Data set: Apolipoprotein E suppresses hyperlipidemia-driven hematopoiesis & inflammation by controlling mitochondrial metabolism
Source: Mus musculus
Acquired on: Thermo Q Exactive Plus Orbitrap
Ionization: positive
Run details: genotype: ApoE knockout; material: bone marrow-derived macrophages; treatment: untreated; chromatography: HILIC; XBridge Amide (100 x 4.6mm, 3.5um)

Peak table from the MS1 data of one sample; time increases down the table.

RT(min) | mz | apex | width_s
11.67 | 242.9617 | 2.6e5 | 30
11.67 | 202.9435 | 2.0e5 | 27
11.67 | 300.9460 | 1.8e5 | 46
11.67 | 392.0340 | 1.7e5 | 14
11.67 | 147.9981 | 1.3e5 | 52
11.67 | 173.0784 | 1.2e5 | 62
11.67 | 397.0565 | 1.2e5 | 8
11.67 | 304.0079 | 1.1e5 | 56
11.67 | 390.9365 | 1.1e5 | 30
11.67 | 398.1291 | 8.9e4 | 7
11.67 | 325.9988 | 8.7e4 | 7
11.67 | 84.0573 | 6.1e4 | 12
11.67 | 104.9534 | 5.6e4 | 39
11.67 | 66.0340 | 5.1e4 | 169
11.67 | 132.9872 | 3.8e4 | 27
11.70 | 348.0700 | 6.5e5 | 14
11.70 | 260.0530 | 5.3e5 | 10
11.70 | 106.9715 | 3.2e5 | 51
11.70 | 370.0519 | 2.7e5 | 14
11.70 | 282.0349 | 2.7e5 | 10
11.70 | 304.0167 | 1.8e5 | 10
11.70 | 210.9564 | 1.0e5 | 42
11.70 | 405.2100 | 9.8e4 | 116
11.70 | 185.0919 | 3.5e4 | 8
11.73 | 262.9817 | 5.1e5 | 65
11.73 | 144.9275 | 4.7e5 | 60
11.73 | 96.9218 | 2.3e5 | 62
11.73 | 220.0815 | 2.0e5 | 12
11.73 | 323.1446 | 1.8e5 | 14
11.73 | 438.1714 | 1.5e5 | 12
11.73 | 241.0792 | 1.2e5 | 8
11.73 | 305.1568 | 1.1e5 | 246
11.73 | 460.1535 | 8.4e4 | 10
11.73 | 367.1339 | 6.4e4 | 8
11.73 | 126.0220 | 6.2e4 | 99
11.73 | 223.0084 | 5.2e4 | 50
11.73 | 284.0796 | 4.8e4 | 13
11.75 | 306.1293 | 3.6e5 | 10
11.75 | 219.0974 | 3.2e5 | 10
11.75 | 328.1111 | 1.6e5 | 10
11.75 | 194.9874 | 1.5e5 | 10
11.75 | 180.9785 | 1.0e5 | 68
11.75 | 345.1264 | 9.7e4 | 12
11.75 | 216.9693 | 9.0e4 | 10
11.75 | 350.0932 | 8.4e4 | 8
11.75 | 104.0084 | 8.4e4 | 47
11.75 | 263.0612 | 7.4e4 | 8
11.75 | 393.2091 | 6.5e4 | 56
11.75 | 187.0099 | 6.4e4 | 22
11.75 | 296.0715 | 5.2e4 | 7
11.75 | 367.1084 | 4.5e4 | 10
11.75 | 105.0482 | 4.0e4 | 15
11.75 | 99.0553 | 4.0e4 | 14
11.75 | 127.0727 | 3.7e4 | 29
11.78 | 138.9383 | 6.1e4 | 58
11.78 | 347.1558 | 4.5e4 | 7
11.78 | 214.2529 | 3.9e4 | 12
11.78 | 103.0867 | 3.4e4 | 52
11.81 | 227.1138 | 6.5e5 | 14
11.81 | 249.0958 | 2.3e5 | 14
11.81 | 298.9723 | 1.3e5 | 19
11.81 | 402.9571 | 1.2e5 | 17
11.81 | 197.9750 | 1.1e5 | 20
11.81 | 271.0779 | 9.3e4 | 10
11.81 | 254.9255 | 7.6e4 | 19
11.81 | 412.1125 | 7.4e4 | 8
11.81 | 178.9250 | 6.1e4 | 34
11.81 | 278.9441 | 5.9e4 | 19
11.81 | 507.1586 | 5.5e4 | 7
11.81 | 96.0638 | 3.6e4 | 53
11.84 | 238.9515 | 4.2e5 | 19
11.84 | 442.1466 | 3.7e5 | 10
11.84 | 218.9433 | 2.4e5 | 65
11.84 | 320.9543 | 2.2e5 | 19
11.84 | 464.1286 | 1.6e5 | 10
11.84 | 238.9666 | 1.2e5 | 14
11.84 | 196.9408 | 9.6e4 | 19
11.84 | 180.9873 | 8.1e4 | 58
11.84 | 266.1598 | 7.6e4 | 34
11.84 | 435.0959 | 6.9e4 | 15
11.84 | 257.9837 | 6.5e4 | 27
11.84 | 495.1013 | 5.1e4 | 7
11.84 | 236.0016 | 4.4e4 | 31
11.84 | 486.1103 | 3.6e4 | 7
11.87 | 156.9484 | 1.1e6 | 20
11.87 | 134.9665 | 9.3e5 | 22
11.87 | 353.0928 | 4.3e5 | 12
11.87 | 175.9931 | 3.8e5 | 22
11.87 | 172.9224 | 1.7e5 | 22
11.87 | 473.1192 | 1.7e5 | 8
11.87 | 249.0459 | 1.6e5 | 10
11.87 | 560.0783 | 1.5e5 | 8
11.87 | 150.9404 | 1.4e5 | 22
11.87 | 420.0545 | 1.4e5 | 12
11.87 | 173.0211 | 1.4e5 | 15
11.87 | 204.0866 | 1.3e5 | 14
11.87 | 347.0850 | 9.2e4 | 12
11.87 | 195.0027 | 7.8e4 | 14
11.87 | 271.0280 | 6.7e4 | 8
11.87 | 582.0603 | 6.6e4 | 10
11.87 | 442.0363 | 5.7e4 | 7
11.87 | 484.9605 | 5.5e4 | 15
11.87 | 186.0763 | 5.4e4 | 8
11.87 | 273.9611 | 4.7e4 | 19
11.87 | 411.0511 | 4.6e4 | 7
11.87 | 268.9260 | 3.7e4 | 12
11.89 | 205.0819 | 7.8e5 | 10
11.89 | 376.0904 | 4.9e5 | 12
11.89 | 216.9848 | 3.4e5 | 14
11.89 | 398.0723 | 2.9e5 | 10
11.89 | 227.0638 | 1.8e5 | 10
11.89 | 214.9070 | 7.3e4 | 21
11.89 | 318.0792 | 6.8e4 | 12
11.89 | 393.1172 | 6.1e4 | 10
11.89 | 232.9587 | 5.3e4 | 15
11.89 | 455.0941 | 4.5e4 | 8
11.89 | 195.0252 | 4.0e4 | 42
11.89 | 396.1432 | 3.7e4 | 7
11.92 | 296.0974 | 1.6e5 | 12
11.92 | 345.1057 | 1.0e5 | 8
11.92 | 433.1118 | 9.9e4 | 10
11.92 | 129.1386 | 5.4e4 | 48
11.92 | 367.0876 | 4.6e4 | 7
11.92 | 340.0612 | 3.7e4 | 8
11.95 | 104.9961 | 2.2e5 | 21
11.95 | 298.9599 | 6.9e4 | 24
11.95 | 104.9799 | 4.6e4 | 22
11.95 | 279.0562 | 4.4e4 | 7
11.95 | 119.0582 | 3.6e4 | 35
11.98 | 146.1652 | 8.0e5 | 52
11.98 | 235.0925 | 1.8e5 | 10
11.98 | 257.0121 | 7.0e4 | 10
11.98 | 381.1500 | 5.6e4 | 10
11.98 | 211.2731 | 5.0e4 | 47
11.98 | 251.9794 | 4.1e4 | 29
11.98 | 146.9256 | 3.3e4 | 10
12.01 | 191.0662 | 8.9e5 | 10
12.01 | 318.1294 | 2.7e5 | 14
12.01 | 235.0302 | 1.7e5 | 10
12.01 | 431.0724 | 1.4e5 | 10
12.01 | 213.0482 | 1.1e5 | 10
12.01 | 340.1113 | 7.5e4 | 10
12.01 | 434.1865 | 7.5e4 | 7
12.01 | 98.9188 | 6.9e4 | 60
12.01 | 453.0544 | 6.0e4 | 7
12.01 | 220.9414 | 3.8e4 | 43
12.01 | 304.0609 | 3.8e4 | 21
12.04 | 192.2311 | 4.6e4 | 43
12.07 | 160.9014 | 5.8e4 | 17
12.07 | 135.0665 | 3.4e4 | 26
12.10 | 261.1309 | 1.7e5 | 298
12.10 | 420.1069 | 9.3e4 | 9
12.12 | 276.1190 | 1.6e5 | 9
12.12 | 84.0574 | 6.1e4 | 40
12.12 | 298.1012 | 4.2e4 | 7
12.12 | 64.0197 | 3.8e4 | 23
12.15 | 686.0969 | 1.0e6 | 12
12.15 | 708.0789 | 4.3e5 | 12
12.15 | 73.7897 | 1.5e5 | 9
12.15 | 702.0707 | 7.9e4 | 9
12.15 | 73.7885 | 7.6e4 | 9
12.15 | 375.0981 | 6.0e4 | 10
12.15 | 724.0527 | 5.5e4 | 12
12.15 | 790.0817 | 5.4e4 | 10
12.15 | 390.9888 | 4.6e4 | 16
12.15 | 402.0981 | 4.1e4 | 10
12.15 | 308.0642 | 4.0e4 | 17
12.18 | 347.0248 | 2.6e5 | 14
12.18 | 369.0068 | 2.6e5 | 16
12.18 | 342.0696 | 2.6e5 | 12
12.18 | 153.0634 | 1.9e5 | 62
12.18 | 138.0550 | 5.0e4 | 10
12.18 | 360.1274 | 4.1e4 | 12
12.18 | 124.0524 | 3.4e4 | 9
12.21 | 630.0699 | 9.2e5 | 11
12.21 | 625.1146 | 9.1e5 | 11
12.21 | 325.0430 | 7.8e5 | 12
12.21 | 204.0866 | 2.3e5 | 12
12.21 | 674.0329 | 1.9e5 | 12
12.21 | 158.1651 | 7.6e4 | 53
12.21 | 384.9808 | 7.1e4 | 16
12.21 | 422.0359 | 6.9e4 | 11
12.21 | 316.0819 | 5.8e4 | 22
12.21 | 690.0074 | 5.1e4 | 9
12.21 | 331.0612 | 3.7e4 | 9
12.24 | 652.0523 | 4.1e5 | 11
12.24 | 668.0260 | 8.9e4 | 11
12.24 | 646.0440 | 8.1e4 | 11
12.24 | 282.1185 | 5.5e4 | 10
12.24 | 186.0763 | 5.2e4 | 12
12.27 | 346.0200 | 1.4e5 | 10
12.27 | 271.1038 | 1.3e5 | 12
12.27 | 231.0975 | 7.9e4 | 10
12.27 | 367.1344 | 7.3e4 | 10
12.27 | 368.0025 | 4.2e4 | 7
12.30 | 349.0541 | 1.4e5 | 14
12.30 | 262.1035 | 6.4e4 | 23
12.30 | 505.1033 | 4.4e4 | 9
12.30 | 237.9788 | 4.0e4 | 40
12.33 | 398.1292 | 5.8e4 | 12
12.36 | 78.9557 | 1.5e5 | 58
12.36 | 483.1214 | 1.5e5 | 11
12.36 | 438.1717 | 1.4e5 | 12
12.36 | 460.1540 | 5.2e4 | 10
12.36 | 371.0360 | 4.3e4 | 10
12.39 | 104.9962 | 1.2e5 | 12
12.41 | 142.9481 | 2.1e5 | 11
12.41 | 511.0965 | 1.1e5 | 9
12.41 | 164.9300 | 1.0e5 | 12
12.41 | 123.0532 | 6.5e4 | 19
12.41 | 158.9220 | 5.9e4 | 11
12.41 | 507.1586 | 5.1e4 | 7
12.41 | 180.9038 | 4.2e4 | 9
12.44 | 637.1355 | 8.5e5 | 10
12.44 | 489.1145 | 4.6e5 | 10
12.44 | 221.0768 | 4.2e5 | 10
12.44 | 659.1174 | 3.3e5 | 9
12.44 | 681.0985 | 1.4e5 | 7
12.44 | 653.1094 | 1.0e5 | 9
12.44 | 278.9553 | 7.0e4 | 55
12.44 | 243.0588 | 4.7e4 | 7
12.44 | 68.3487 | 4.5e4 | 7
12.47 | 357.0555 | 7.0e4 | 10
12.47 | 222.8792 | 6.8e4 | 9
12.50 | 147.0764 | 8.4e5 | 5
12.50 | 324.0588 | 3.9e5 | 12
12.50 | 359.1243 | 3.6e5 | 9
12.50 | 395.1954 | 3.1e5 | 7
12.50 | 335.0736 | 2.3e5 | 12
12.50 | 375.0982 | 1.9e5 | 5
12.50 | 324.1582 | 1.9e5 | 19
12.50 | 358.1219 | 1.8e5 | 14
12.50 | 157.0802 | 1.0e5 | 7
12.50 | 262.8974 | 9.0e4 | 19
12.50 | 757.0836 | 8.1e4 | 7
12.50 | 306.8517 | 7.2e4 | 9
12.50 | 112.0506 | 5.7e4 | 26
12.50 | 204.9130 | 4.1e4 | 7
12.53 | 336.1400 | 5.5e5 | 14
12.53 | 180.8944 | 5.3e5 | 15
12.53 | 257.0420 | 2.1e5 | 14
12.53 | 205.9471 | 1.8e5 | 17
12.53 | 246.9236 | 1.5e5 | 17
12.53 | 735.1025 | 1.4e5 | 9
12.53 | 162.1125 | 1.0e5 | 17
12.53 | 404.8183 | 7.7e4 | 7
12.53 | 193.1183 | 6.8e4 | 22
12.53 | 208.1181 | 5.7e4 | 12
12.53 | 322.8256 | 5.1e4 | 9
12.53 | 166.9164 | 5.0e4 | 14
12.53 | 174.1490 | 4.9e4 | 24
12.53 | 222.0797 | 4.6e4 | 14
12.53 | 187.0576 | 4.4e4 | 19
12.53 | 221.9210 | 3.7e4 | 10
12.56 | 310.1323 | 5.4e5 | 12
12.56 | 170.0812 | 4.7e5 | 21
12.56 | 199.9391 | 3.5e5 | 12
12.56 | 224.9916 | 3.3e5 | 12
12.56 | 337.1426 | 3.1e5 | 15
12.56 | 382.8369 | 3.0e5 | 9
12.56 | 310.1133 | 2.2e5 | 12
12.56 | 284.8698 | 2.2e5 | 12
12.56 | 240.9059 | 1.9e5 | 9
12.56 | 291.1186 | 1.8e5 | 10
12.56 | 398.8109 | 1.8e5 | 9
12.56 | 239.0316 | 1.8e5 | 12
12.56 | 243.1339 | 1.7e5 | 12
12.56 | 252.1443 | 1.6e5 | 14
12.56 | 300.8438 | 1.5e5 | 12
12.56 | 144.9344 | 1.5e5 | 14
12.56 | 297.0345 | 1.4e5 | 12
12.56 | 303.9143 | 1.4e5 | 9
12.56 | 264.8838 | 1.2e5 | 9
12.56 | 274.9595 | 9.3e4 | 10
12.56 | 196.8685 | 8.7e4 | 15
12.56 | 282.1184 | 8.4e4 | 9
12.56 | 244.0237 | 8.0e4 | 7
12.56 | 190.1437 | 7.8e4 | 15
12.56 | 281.9330 | 7.4e4 | 10
12.56 | 502.7863 | 6.5e4 | 7
12.56 | 165.1135 | 6.4e4 | 197
12.56 | 273.1081 | 5.3e4 | 7
12.56 | 146.1175 | 5.2e4 | 27
12.56 | 202.1075 | 4.4e4 | 33
12.59 | 137.9832 | 1.1e6 | 9
12.59 | 252.9772 | 9.8e5 | 9
12.59 | 278.8618 | 7.4e5 | 10
12.59 | 133.0278 | 7.3e5 | 9
12.59 | 293.0979 | 6.6e5 | 7
12.59 | 248.0218 | 3.6e5 | 7
12.59 | 273.9065 | 2.6e5 | 9
12.59 | 235.9505 | 2.1e5 | 9
12.59 | 153.9571 | 2.0e5 | 9
12.59 | 174.8865 | 1.7e5 | 10
12.59 | 260.0015 | 1.7e5 | 12
12.59 | 179.0097 | 1.7e5 | 9
12.59 | 372.9261 | 1.6e5 | 7
12.59 | 377.8816 | 1.5e5 | 9
12.59 | 294.8356 | 1.2e5 | 9
12.59 | 180.0877 | 1.2e5 | 7
12.59 | 230.9952 | 1.2e5 | 7
12.59 | 259.9284 | 1.1e5 | 9
12.59 | 312.1554 | 1.0e5 | 10
12.59 | 259.9514 | 8.8e4 | 12
12.59 | 256.8799 | 8.7e4 | 9
12.59 | 160.9111 | 8.7e4 | 9
12.59 | 254.9730 | 8.5e4 | 7
12.59 | 280.8587 | 8.5e4 | 9
12.59 | 506.2779 | 8.1e4 | 17
12.59 | 218.9746 | 7.0e4 | 9
12.59 | 393.8554 | 6.5e4 | 7
12.59 | 196.0733 | 6.1e4 | 21
12.59 | 388.2537 | 5.3e4 | 19
12.59 | 308.1159 | 4.8e4 | 17
12.59 | 325.8960 | 4.4e4 | 10
12.62 | 266.1056 | 1.4e5 | 12
12.62 | 248.1699 | 1.1e5 | 199
12.62 | 302.0634 | 6.9e4 | 17
12.62 | 189.0577 | 6.4e4 | 10
12.62 | 284.0800 | 6.3e4 | 10
12.62 | 260.1605 | 5.3e4 | 10
12.62 | 432.2800 | 4.4e4 | 8
12.62 | 171.1128 | 3.5e4 | 55
12.65 | 130.0500 | 8.6e5 | 14
12.65 | 258.1102 | 8.4e5 | 7
12.65 | 290.0204 | 4.7e5 | 7
12.65 | 175.1078 | 4.0e5 | 15
12.65 | 252.1079 | 3.3e5 | 12
12.65 | 369.9481 | 3.1e5 | 8
12.65 | 312.0021 | 3.0e5 | 7
12.65 | 120.0656 | 3.0e5 | 15
12.65 | 190.1074 | 3.0e5 | 12
12.65 | 248.0351 | 2.9e5 | 5
12.65 | 331.9923 | 2.7e5 | 8
12.65 | 473.9235 | 2.2e5 | 7
12.65 | 280.1391 | 2.1e5 | 12
12.65 | 294.1547 | 1.8e5 | 14
12.65 | 148.0798 | 1.4e5 | 10
12.65 | 439.1557 | 1.1e5 | 12
12.65 | 194.1024 | 1.1e5 | 10
12.65 | 238.0920 | 9.0e4 | 17
12.65 | 364.1419 | 8.3e4 | 15
12.65 | 187.0615 | 7.9e4 | 20
12.65 | 188.0549 | 4.1e4 | 17
12.65 | 435.1789 | 3.9e4 | 21
12.65 | 136.0969 | 3.6e4 | 12
12.67 | 353.9741 | 1.1e6 | 8
12.67 | 422.1953 | 2.6e5 | 19
12.67 | 212.0516 | 2.4e5 | 14
12.67 | 565.0094 | 2.1e5 | 7
12.67 | 375.9558 | 2.1e5 | 8
12.67 | 301.1870 | 2.0e5 | 17
12.67 | 170.0925 | 1.9e5 | 7
12.67 | 278.1055 | 1.8e5 | 14
12.67 | 397.1451 | 1.5e5 | 14
12.67 | 248.0877 | 1.4e5 | 10
12.67 | 212.0567 | 1.4e5 | 10
12.67 | 270.0964 | 1.3e5 | 7
12.67 | 212.0269 | 1.2e5 | 8
12.67 | 195.0168 | 1.1e5 | 10
12.67 | 192.0397 | 9.8e4 | 15
12.67 | 408.1793 | 8.8e4 | 19
12.67 | 428.1761 | 7.9e4 | 10
12.67 | 235.0219 | 7.7e4 | 8
12.67 | 397.9379 | 7.3e4 | 7
12.67 | 139.0502 | 7.0e4 | 14
12.67 | 212.0782 | 6.9e4 | 7
12.67 | 212.1280 | 4.9e4 | 17
12.67 | 185.0920 | 4.2e4 | 50
12.67 | 171.0846 | 4.0e4 | 14
12.67 | 122.9953 | 4.0e4 | 7
12.67 | 251.1855 | 3.5e4 | 71
12.70 | 445.0607 | 9.7e5 | 8
12.70 | 213.0403 | 5.7e5 | 10
12.70 | 447.0674 | 4.9e5 | 10
12.70 | 359.1243 | 4.9e5 | 8
12.70 | 136.0482 | 3.6e5 | 12
12.70 | 375.0980 | 2.3e5 | 8
12.70 | 275.0517 | 2.2e5 | 8
12.70 | 231.9885 | 2.1e5 | 10
12.70 | 191.0663 | 2.0e5 | 10
12.70 | 467.0426 | 1.8e5 | 8
12.70 | 430.1614 | 1.5e5 | 8
12.70 | 386.1240 | 1.4e5 | 19
12.70 | 634.1136 | 1.2e5 | 7
12.70 | 338.0098 | 1.1e5 | 8
12.70 | 656.0956 | 1.1e5 | 7
12.70 | 461.0355 | 1.0e5 | 7
12.70 | 391.9300 | 9.6e4 | 8
12.70 | 152.0221 | 9.2e4 | 7
12.70 | 271.9808 | 8.7e4 | 8
12.70 | 291.0166 | 8.6e4 | 8
12.70 | 154.0587 | 7.6e4 | 7
12.70 | 469.0491 | 7.5e4 | 8
12.70 | 194.0323 | 7.0e4 | 10
12.70 | 334.1370 | 6.7e4 | 12
12.70 | 84.0572 | 6.1e4 | 10
12.70 | 332.0428 | 5.1e4 | 8
12.70 | 198.0527 | 4.9e4 | 21
12.70 | 296.1161 | 4.3e4 | 21
